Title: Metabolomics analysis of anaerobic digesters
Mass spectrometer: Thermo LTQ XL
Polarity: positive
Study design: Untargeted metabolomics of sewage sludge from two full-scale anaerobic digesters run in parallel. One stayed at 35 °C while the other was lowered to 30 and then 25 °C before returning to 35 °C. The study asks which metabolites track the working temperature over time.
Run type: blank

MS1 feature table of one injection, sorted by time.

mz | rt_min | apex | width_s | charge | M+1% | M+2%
102.033 | 13.73 | 9.1e3 | 5 | - | - | -
199.982 | 13.75 | 1.0e4 | 6 | - | - | -
183.548 | 13.75 | 8.2e3 | 16 | - | - | -
82.970 | 13.75 | 7.6e3 | 5 | - | - | -
157.975 | 13.75 | 7.2e3 | 12 | - | - | -
139.986 | 13.76 | 8.1e3 | 26 | - | - | -
326.068 | 13.78 | 2.6e4 | 44 | - | - | -
164.079 | 13.78 | 1.7e4 | 21 | - | - | -
165.050 | 13.79 | 1.4e4 | 30 | - | - | -
164.124 | 13.79 | 6.7e3 | 11 | - | - | -
286.109 | 13.82 | 2.3e4 | 5 | - | - | -
168.122 | 13.82 | 7.1e3 | 14 | - | - | -
567.328 | 13.84 | 1.2e4 | 86 | - | - | -
199.180 | 13.84 | 9.2e3 | 8 | - | - | -
268.097 | 13.85 | 2.4e4 | 7 | - | - | -
158.985 | 13.85 | 2.2e4 | 7 | - | - | -
164.140 | 13.85 | 2.0e4 | 20 | - | - | -
146.099 | 13.85 | 1.5e4 | 28 | - | - | -
104.107 | 13.85 | 9.9e3 | 8 | - | - | -
306.263 | 13.85 | 6.2e3 | 6 | - | - | -
164.089 | 13.87 | 9.2e3 | 11 | - | - | -
159.999 | 13.88 | 7.9e3 | 12 | - | - | -
325.072 | 13.90 | 3.2e4 | 6 | - | - | -
192.052 | 13.90 | 1.2e4 | 28 | - | - | -
480.281 | 13.90 | 1.0e4 | 16 | - | - | -
199.941 | 13.90 | 9.8e3 | 12 | - | - | -
107.030 | 13.90 | 6.6e3 | 14 | - | - | -
158.987 | 13.91 | 1.6e4 | 10 | - | - | -
200.014 | 13.91 | 1.4e4 | 25 | - | - | -
320.978 | 13.91 | 1.1e4 | 5 | - | - | -
391.224 | 13.91 | 8.2e3 | 6 | - | - | -
104.107 | 13.92 | 1.4e4 | 23 | - | - | -
193.141 | 13.92 | 6.7e3 | 5 | - | - | -
147.097 | 13.92 | 6.2e3 | 4 | - | - | -
200.028 | 13.95 | 2.2e4 | 11 | - | - | -
286.123 | 13.95 | 1.3e4 | 5 | - | - | -
167.110 | 13.95 | 1.2e4 | 60 | - | - | -
168.122 | 13.95 | 9.0e3 | 4 | - | - | -
158.012 | 13.98 | 2.3e5 | 6 | 1 | 4 | -
194.596 | 13.98 | 6.9e3 | 10 | - | - | -
